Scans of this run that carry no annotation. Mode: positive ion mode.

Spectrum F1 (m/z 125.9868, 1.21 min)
-----
79.0216|100,
84.9591|84,
85.9465|62,
98.0620|64,
99.0003|74,
102.9681|88,
103.9742|45,
110.9717|46,
115.0080|11,
124.0293|50
-----

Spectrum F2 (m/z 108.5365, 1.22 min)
-----
94.9282|56,
96.0386|71,
96.1088|38,
98.0147|100,
101.0125|52
-----

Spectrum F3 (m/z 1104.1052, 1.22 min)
-----
181.0857|15,
183.1003|100,
184.0994|18,
185.0386|9,
185.1063|16,
479.9438|12,
485.3611|10,
597.5240|8,
639.8978|9,
749.1262|11,
804.8251|7,
848.7938|7,
867.0627|7,
921.9823|10,
922.0219|7,
960.9482|7,
1005.9444|8,
1086.6039|8
-----

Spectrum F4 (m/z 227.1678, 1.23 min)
-----
95.0814|56,
119.0838|44,
128.9670|43,
133.0995|100,
143.1413|45,
144.9279|44,
145.9537|50,
149.0685|59,
153.0678|47,
161.9675|50,
169.1284|52,
170.0537|52,
175.0363|66,
184.9628|44,
191.0699|63,
197.0751|55,
204.9668|46,
211.0231|50
-----

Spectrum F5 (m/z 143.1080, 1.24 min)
-----
79.0163|17,
83.0307|16,
84.9624|16,
97.0992|38,
98.0699|17,
106.0709|15,
107.0865|18,
114.0985|18,
115.0721|14,
123.0251|19,
125.0688|19,
125.0980|63,
125.9823|39,
126.0545|17,
131.0251|21,
133.9711|15,
140.0485|15,
143.1093|100
-----

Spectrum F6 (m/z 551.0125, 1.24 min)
-----
95.0116|61,
99.0519|50,
143.1128|46,
236.0496|50,
248.9191|48,
316.0396|61,
319.9469|45,
342.8990|44,
359.2389|44,
395.4846|50,
413.8273|50,
488.0351|66,
510.5040|100,
519.4962|47,
526.9834|61,
527.0098|77,
527.9798|68,
536.9824|46
-----

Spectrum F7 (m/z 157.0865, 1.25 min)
-----
101.9809|17,
106.9912|20,
109.8446|29,
111.0431|26,
111.0808|25,
133.9787|38,
139.0212|21,
139.0735|43,
157.0828|100
-----

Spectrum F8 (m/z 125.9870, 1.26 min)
-----
80.0475|50,
84.9611|40,
85.9446|22,
95.8787|25,
107.9484|58,
108.9868|47,
109.9885|33,
114.0176|44,
124.0492|18,
125.9888|100
-----

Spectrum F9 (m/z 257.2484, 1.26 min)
-----
93.0700|43,
95.0872|34,
97.9910|19,
111.0786|27,
153.1071|21,
161.0812|33,
176.9794|30,
185.0087|23,
195.1824|26,
210.0555|39,
219.1926|30,
220.0036|23,
239.0893|27,
240.0997|49,
246.9539|39,
250.9419|37,
253.0301|32,
257.2465|100
-----

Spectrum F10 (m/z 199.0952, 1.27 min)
-----
95.0678|72,
96.9613|85,
97.1025|100,
128.9533|97,
129.9633|9,
151.1140|82,
155.0736|85,
155.1108|46,
156.1361|58,
156.9604|60,
157.9993|82,
158.9589|62,
163.0701|66,
176.9741|35,
182.0779|91,
182.9813|9,
194.9850|54
-----

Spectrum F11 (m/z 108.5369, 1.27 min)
-----
96.0093|21,
98.5123|100,
99.5416|19,
106.0298|49
-----

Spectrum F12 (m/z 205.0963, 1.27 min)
-----
97.1064|31,
141.1008|30,
144.0785|45,
146.0578|29,
152.1114|55,
163.9761|41,
169.0196|64,
169.0894|35,
170.9657|31,
171.0334|34,
175.0677|51,
182.9813|30,
186.9520|34,
187.0663|65,
187.9902|52,
188.0695|100,
189.0970|40,
191.0285|50
-----

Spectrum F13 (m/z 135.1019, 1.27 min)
-----
81.0710|97,
97.9910|89,
99.9909|94,
111.0199|71,
115.9661|54,
116.9799|68,
121.0879|97,
123.0316|100
-----

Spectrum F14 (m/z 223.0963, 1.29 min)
-----
97.0672|61,
97.9674|74,
105.0321|91,
113.9794|80,
123.0802|54,
141.9583|100,
149.0927|53,
149.1316|64,
159.9655|68,
164.0782|69,
167.0667|59,
174.0870|85,
183.0999|81,
194.0303|58,
198.9570|67,
207.0179|64,
207.0608|58,
211.9521|84
-----

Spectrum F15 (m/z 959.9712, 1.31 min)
-----
143.1199|56,
365.9274|50,
493.2854|47,
498.4839|46,
507.4955|49,
512.9710|45,
542.9712|39,
553.9473|47,
571.0906|47,
593.7015|39,
613.4985|53,
656.3795|50,
713.9252|42,
759.9833|44,
832.5446|53,
940.9901|52,
958.0032|69,
959.9598|100
-----

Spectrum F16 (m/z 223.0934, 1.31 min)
-----
113.9603|46,
121.0990|28,
139.0728|24,
141.9546|27,
142.9747|34,
159.9743|39,
162.9330|25,
166.0829|25,
177.9579|29,
179.0028|33,
189.1217|29,
190.0589|29,
199.0328|20,
201.0793|30,
203.0653|40,
204.0620|23,
220.9968|27,
223.0952|100
-----

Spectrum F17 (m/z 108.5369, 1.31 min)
-----
87.0051|100,
97.9871|62,
98.0065|94
-----

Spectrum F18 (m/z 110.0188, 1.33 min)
-----
79.0169|58,
87.0077|56,
88.0011|46,
88.0248|100,
91.0269|52,
97.0104|20,
97.0319|57,
99.0102|52,
99.8695|8,
107.0240|47
-----

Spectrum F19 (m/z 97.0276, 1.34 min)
-----
88.0291|100
-----

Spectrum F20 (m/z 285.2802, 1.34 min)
-----
111.1122|65,
123.1133|87,
129.0528|100,
155.0736|92,
165.0994|79,
169.0533|69,
173.1493|58,
182.9733|67,
221.0085|71,
243.2370|78,
261.9816|78,
262.9844|81,
263.0812|69,
266.1730|64,
266.2672|64,
269.0119|65,
277.0852|74,
279.0034|68
-----

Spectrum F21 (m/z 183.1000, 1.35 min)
-----
97.9666|18,
99.0438|7,
111.9613|7,
113.9671|10,
115.9961|8,
117.9801|8,
124.0425|8,
127.9737|7,
140.9598|7,
141.9318|8,
141.9590|51,
141.9830|9,
142.9603|11,
143.9543|12,
159.9671|24,
165.0895|8,
169.0946|8,
183.0984|100
-----

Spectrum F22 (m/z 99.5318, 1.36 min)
-----
81.0674|93,
88.0028|73,
88.0272|64,
89.0009|100,
91.1048|14,
97.0260|88
-----

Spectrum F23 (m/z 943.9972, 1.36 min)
-----
236.9247|28,
321.0332|23,
370.9850|22,
409.0954|17,
450.0394|24,
543.9125|21,
618.5066|17,
645.8819|17,
657.3174|19,
679.3840|26,
702.5322|22,
709.5071|14,
712.8668|16,
796.8213|30,
828.9701|20,
843.3457|24,
940.9709|17,
943.9939|100
-----

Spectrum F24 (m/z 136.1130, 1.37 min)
-----
117.9578|30,
136.1132|100
-----

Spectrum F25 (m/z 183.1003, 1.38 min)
-----
84.9622|4,
95.0872|4,
97.9674|17,
98.9686|4,
114.9566|4,
115.9617|4,
117.9839|4,
141.9574|25,
142.0266|5,
143.9621|4,
155.0562|4,
159.0065|5,
159.9685|22,
165.0559|4,
167.0100|5,
171.0255|5,
177.9842|4,
183.0999|100
-----

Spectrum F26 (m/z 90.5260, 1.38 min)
-----
77.9952|53,
79.0167|100,
82.8765|34,
88.0234|93
-----

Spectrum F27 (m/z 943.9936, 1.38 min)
-----
183.0943|16,
225.1251|17,
422.0330|12,
440.9577|13,
455.2813|10,
471.9112|14,
491.7919|10,
534.8163|12,
539.5859|12,
545.9798|9,
620.8796|12,
623.3218|10,
635.3591|9,
649.5388|15,
710.8913|11,
711.9318|11,
940.9545|12,
943.9957|100
-----

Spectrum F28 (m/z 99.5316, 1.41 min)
-----
79.0163|86,
88.0254|100,
97.0280|94
-----

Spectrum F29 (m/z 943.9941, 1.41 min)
-----
241.1402|11,
249.0476|10,
350.9320|8,
367.1198|10,
400.1882|12,
402.0855|10,
420.9709|13,
445.7939|9,
461.7592|10,
466.9613|11,
500.5164|11,
518.9561|14,
583.4316|13,
687.8295|13,
815.0423|11,
902.9750|10,
922.0445|8,
943.9947|100
-----

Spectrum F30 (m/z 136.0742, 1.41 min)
-----
98.9706|50,
115.0421|100,
136.0727|61
-----

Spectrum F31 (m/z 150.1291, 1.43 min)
-----
88.0104|3,
105.0688|4,
109.0679|4,
110.0094|4,
116.9713|3,
120.0783|3,
128.9624|3,
131.9653|2,
131.9950|4,
132.1185|3,
136.1080|3,
146.0321|1,
147.8269|4,
150.1281|100
-----

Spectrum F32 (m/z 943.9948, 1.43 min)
-----
183.0971|10,
442.4972|9,
447.9648|16,
483.5868|17,
499.4839|18,
507.4953|16,
530.4669|15,
537.7248|12,
557.4422|12,
558.9092|10,
561.0474|11,
570.8668|9,
595.8320|9,
638.6797|14,
649.4174|11,
697.7194|9,
751.0826|14,
943.9859|100
-----

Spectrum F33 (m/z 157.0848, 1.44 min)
-----
98.9706|33,
106.9931|71,
111.0807|27,
133.0420|26,
133.9526|34,
138.0349|14,
139.0768|71,
140.0814|22,
140.1049|34,
155.1059|29,
157.0836|100
-----

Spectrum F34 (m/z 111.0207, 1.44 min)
-----
81.5196|100,
90.5244|44,
91.3006|17,
98.5109|63,
99.5130|53,
99.5288|60,
100.5080|49,
107.0220|52,
108.5157|55,
108.5323|64,
109.0180|47,
109.5150|52
-----

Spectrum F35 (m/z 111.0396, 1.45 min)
-----
79.0180|85,
79.9923|49,
87.0088|56,
88.0228|58,
97.0299|48,
99.0101|21,
100.0121|100,
100.0346|39,
101.0644|26,
109.0408|52
-----

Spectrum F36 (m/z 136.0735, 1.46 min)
-----
97.0299|83,
122.0358|49,
134.0216|95,
134.0470|23,
136.0741|100
-----

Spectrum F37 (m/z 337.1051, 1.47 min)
-----
96.9614|23,
105.0362|20,
115.0485|18,
138.0606|17,
161.0964|17,
179.0746|18,
181.0428|19,
186.9738|17,
206.0968|20,
221.1091|19,
223.0934|18,
225.1253|22,
235.9852|17,
277.2111|22,
296.8727|19,
319.2209|22,
320.3063|20,
337.1017|100
-----

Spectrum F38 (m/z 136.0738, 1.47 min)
-----
128.9624|100
-----

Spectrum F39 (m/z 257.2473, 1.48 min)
-----
89.0673|43,
110.1054|38,
117.0875|28,
118.0089|26,
125.8869|29,
151.0798|38,
151.1165|31,
187.1643|35,
192.1801|31,
197.1113|32,
198.1829|26,
212.9615|30,
227.0644|47,
233.0047|30,
236.0525|34,
237.9398|47,
239.1732|40,
257.2455|100
-----

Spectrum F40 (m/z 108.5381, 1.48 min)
-----
86.0092|54,
87.0014|48,
92.2959|19,
97.5148|62,
98.5118|100
-----

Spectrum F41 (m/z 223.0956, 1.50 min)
-----
81.0693|56,
97.9714|34,
139.9591|27,
141.9604|33,
158.0095|36,
159.9643|33,
163.0296|38,
167.1002|45,
176.9902|34,
182.9845|51,
183.0962|33,
192.0203|45,
196.9187|37,
198.1354|44,
200.9496|34,
205.0839|33,
207.1383|36,
223.0921|100
-----

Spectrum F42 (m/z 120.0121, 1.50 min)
-----
79.0217|56,
84.9568|45,
97.0065|44,
114.9803|38,
118.0544|55,
120.0088|100
-----

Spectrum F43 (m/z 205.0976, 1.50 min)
-----
125.0555|26,
137.9859|31,
141.0962|24,
146.0635|36,
146.9982|32,
148.0424|32,
159.0968|35,
163.0424|30,
163.9381|33,
169.0922|32,
170.0875|29,
173.0881|14,
183.0111|29,
186.9604|23,
188.0735|100,
189.0683|53,
191.0563|29,
197.0500|15
-----

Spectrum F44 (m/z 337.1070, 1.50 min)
-----
119.0534|26,
173.1195|26,
175.1180|26,
204.9700|20,
223.0906|18,
231.8883|14,
247.9874|7,
258.1274|27,
278.0503|22,
279.0834|34,
282.0870|21,
291.1129|19,
293.1743|16,
325.1295|20,
331.1247|14,
335.2062|21,
335.2370|12,
337.1046|100
-----

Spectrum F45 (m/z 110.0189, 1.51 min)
-----
78.0006|75,
88.0217|100,
90.0064|57,
90.9871|22,
91.0574|16,
93.0317|38,
97.0261|68,
99.0135|48,
104.9670|28
-----

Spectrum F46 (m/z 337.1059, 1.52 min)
-----
115.9684|17,
151.0946|11,
167.0720|11,
206.8892|20,
210.0501|18,
224.1024|13,
277.1385|12,
290.0240|4,
307.0925|23,
307.1378|19,
312.2406|18,
314.7566|10,
315.9158|15,
316.1706|15,
319.2675|10,
332.2158|7,
335.2224|22,
337.1076|100
-----

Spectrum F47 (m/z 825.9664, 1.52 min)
-----
225.1076|20,
227.9322|22,
229.9196|20,
245.8983|22,
257.9388|22,
275.9008|21,
280.9317|20,
355.9272|20,
461.0714|18,
469.8994|18,
482.2883|20,
500.5080|18,
581.9280|33,
674.5331|21,
674.9519|25,
693.9334|21,
783.0791|22,
825.9644|100
-----

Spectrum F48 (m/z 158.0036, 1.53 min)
-----
93.0720|51,
95.9802|63,
97.0654|53,
99.0737|59,
99.0915|19,
100.0408|57,
106.9918|79,
111.1018|24,
116.9707|52,
123.0892|43,
125.0065|40,
136.0083|28,
136.9220|6,
139.0729|54,
139.9638|43,
141.0925|100,
141.1317|21
-----

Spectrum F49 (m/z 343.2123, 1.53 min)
-----
149.0588|43,
163.0373|44,
163.0762|78,
164.0732|38,
173.0881|44,
183.0569|38,
183.1001|100,
191.0205|40,
208.0157|33,
211.0753|32,
248.0846|51,
250.1043|34,
302.9701|41,
304.9340|37,
309.0101|48,
321.0551|48,
321.1264|37,
340.8685|34
-----

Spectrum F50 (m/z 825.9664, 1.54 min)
-----
245.9263|15,
284.8917|14,
314.0966|15,
317.0700|13,
348.9666|15,
352.0405|18,
405.0565|13,
408.4965|17,
431.9362|12,
434.9360|13,
506.2636|13,
538.1361|14,
604.6334|17,
633.5454|13,
641.9286|14,
693.9237|13,
822.9998|13,
825.9635|100
-----

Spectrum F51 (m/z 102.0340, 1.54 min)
-----
79.0181|100,
84.9592|40,
88.0237|54,
97.0271|51,
97.0771|15,
98.0108|17
-----

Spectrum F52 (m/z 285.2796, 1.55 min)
-----
89.0611|38,
97.1006|35,
111.1165|30,
134.9381|36,
147.0779|29,
149.1317|37,
165.1610|40,
183.0973|29,
196.9857|38,
206.2027|37,
215.0434|33,
221.0176|33,
228.0313|34,
228.0674|35,
243.8770|32,
245.0501|40,
279.0003|43,
285.2780|100
-----

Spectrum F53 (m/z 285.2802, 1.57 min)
-----
89.0590|93,
103.0731|84,
109.1033|75,
113.0570|84,
149.1000|89,
157.1625|84,
162.9406|74,
165.1685|84,
208.1792|79,
209.1250|82,
215.1104|70,
227.1155|93,
244.8662|100,
245.0624|67,
249.1482|75,
251.1659|100,
257.0731|80,
261.2413|95
-----

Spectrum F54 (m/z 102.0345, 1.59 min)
-----
78.9686|7,
79.0174|68,
81.9335|3,
82.0218|20,
84.9586|10,
88.0238|100,
91.0289|26,
97.0268|22,
99.9392|4,
100.0318|19
-----

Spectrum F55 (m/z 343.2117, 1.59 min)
-----
119.0468|34,
143.1104|19,
163.0743|92,
165.0535|21,
183.0996|100,
184.1031|22,
185.0846|30,
191.1470|25,
199.0637|28,
214.0929|26,
220.1573|20,
232.9471|23,
238.0074|20,
251.0492|19,
257.0699|21,
283.1307|22,
325.2083|20,
341.2542|18
-----

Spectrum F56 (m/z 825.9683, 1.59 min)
-----
228.9156|21,
245.8953|19,
263.9051|19,
315.9191|19,
333.9117|19,
337.9167|20,
357.9122|20,
369.9548|20,
389.1419|19,
411.9305|26,
465.9686|23,
531.9304|20,
601.5393|23,
651.0975|24,
693.9473|20,
695.9439|20,
740.9234|20,
825.9642|100
-----

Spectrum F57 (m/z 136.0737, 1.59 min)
-----
94.8797|26,
106.9911|61,
111.0263|100,
118.9578|68,
121.0902|58,
136.0718|82
-----

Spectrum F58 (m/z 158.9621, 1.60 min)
-----
81.0675|56,
88.9352|47,
95.0853|44,
97.0339|38,
97.0653|54,
97.9673|99,
113.9667|33,
116.9756|100,
140.1144|33,
141.0909|46,
141.9577|99,
142.0884|47,
145.9383|53,
153.9580|53,
158.9621|44
-----

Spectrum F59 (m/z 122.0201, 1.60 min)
-----
79.0162|88,
81.8795|36,
82.0232|100,
84.9622|49,
97.0280|55,
98.9884|74,
100.0347|32,
101.8925|22,
102.0311|75,
104.0087|52,
105.0689|47,
111.0409|84
-----

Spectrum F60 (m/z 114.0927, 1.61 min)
-----
86.0653|7,
90.9491|4,
96.0796|3,
105.9254|4,
114.0924|100
-----

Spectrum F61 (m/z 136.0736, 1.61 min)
-----
134.0379|27,
136.0750|100
-----

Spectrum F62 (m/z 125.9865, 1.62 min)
-----
84.9598|100,
108.9911|31,
118.0457|41
-----

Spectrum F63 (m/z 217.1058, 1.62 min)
-----
125.9880|42,
139.0188|33,
139.0751|33,
140.9993|41,
147.9915|45,
150.0152|45,
162.0046|35,
165.1021|40,
170.9268|50,
174.9862|43,
177.0007|34,
185.0359|46,
186.0525|47,
192.9728|37,
193.1332|48,
198.9654|40,
201.1018|42,
217.1045|100
-----

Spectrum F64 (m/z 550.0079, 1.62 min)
-----
119.9628|30,
227.9741|27,
229.9225|40,
243.0415|33,
247.0041|28,
287.0152|31,
321.9363|27,
385.1126|35,
435.8369|30,
463.1246|37,
523.9600|29,
525.9937|36,
526.9916|100,
527.4969|29,
527.9800|36,
528.4934|28,
529.5037|32,
537.9880|27
-----

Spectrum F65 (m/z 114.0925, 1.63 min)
-----
86.0628|7,
96.0776|4,
96.9966|6,
97.0280|5,
114.0918|100
-----

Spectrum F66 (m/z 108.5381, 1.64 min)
-----
86.0166|41,
89.5010|39,
89.5425|14,
96.0074|52,
97.5126|39,
98.0698|10,
98.4545|7,
98.5116|100,
98.6046|13,
98.6738|21,
98.7015|13
-----

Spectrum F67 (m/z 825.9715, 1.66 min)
-----
183.0945|22,
228.9397|15,
246.8853|16,
265.8972|18,
352.8099|22,
392.9870|24,
406.9410|20,
413.9323|19,
421.0730|19,
451.9586|20,
462.9447|20,
467.9166|25,
561.9529|24,
581.9473|21,
633.0041|16,
718.7883|19,
756.2349|16,
825.9686|100
-----

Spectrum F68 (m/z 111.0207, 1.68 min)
-----
87.0052|88,
88.0180|79,
97.0359|89,
99.0123|72,
107.0118|33,
109.0410|100
-----

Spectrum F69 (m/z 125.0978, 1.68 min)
-----
82.0236|56,
84.9582|57,
87.9788|8,
90.0234|69,
106.9809|36,
107.0077|70,
107.0838|53,
125.0986|100
-----

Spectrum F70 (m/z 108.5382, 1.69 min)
-----
81.5215|59,
89.5049|55,
97.0261|57,
97.5120|55,
98.3973|17,
98.5120|100,
98.8242|25,
99.5119|36,
105.7883|21
-----

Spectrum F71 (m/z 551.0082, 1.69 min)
-----
115.9608|43,
168.0277|50,
319.9292|38,
331.2262|43,
338.1511|37,
342.9181|39,
346.9174|37,
351.2120|47,
353.1167|45,
416.9831|39,
435.4466|47,
456.9312|47,
476.1192|41,
526.9911|100,
529.0111|43,
537.0005|44,
537.5314|47,
539.4943|47
-----

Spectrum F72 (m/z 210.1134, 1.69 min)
-----
83.0851|93,
105.0465|80,
117.9355|61,
119.9759|51,
123.0737|81,
125.0955|61,
131.9905|83,
133.0972|49,
151.0750|100,
168.0509|87,
168.9577|71,
169.0974|46,
170.9581|61,
176.9770|68,
194.0610|84,
199.0497|81
-----

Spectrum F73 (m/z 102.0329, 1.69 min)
-----
79.0175|69,
79.0624|12,
80.0173|33,
84.9577|41,
88.0237|100,
88.0834|36,
91.0264|38,
97.0303|39,
102.0312|39
-----

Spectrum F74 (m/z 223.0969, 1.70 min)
-----
95.0834|18,
116.0241|22,
117.0554|19,
123.0781|18,
126.9858|18,
141.9367|21,
141.9592|16,
159.9691|17,
173.0540|20,
178.9550|18,
180.9492|16,
180.9894|19,
182.9865|16,
189.1081|17,
195.0742|21,
195.9675|17,
210.9914|19,
223.0947|100
-----

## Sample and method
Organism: Homo sapiens
Acquired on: maXis
This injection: material: phone surface swab; method: maXis Impact, ESI positive; extract: ethanol-water (1:1); time: 4 months after first collection (Time2)
Study: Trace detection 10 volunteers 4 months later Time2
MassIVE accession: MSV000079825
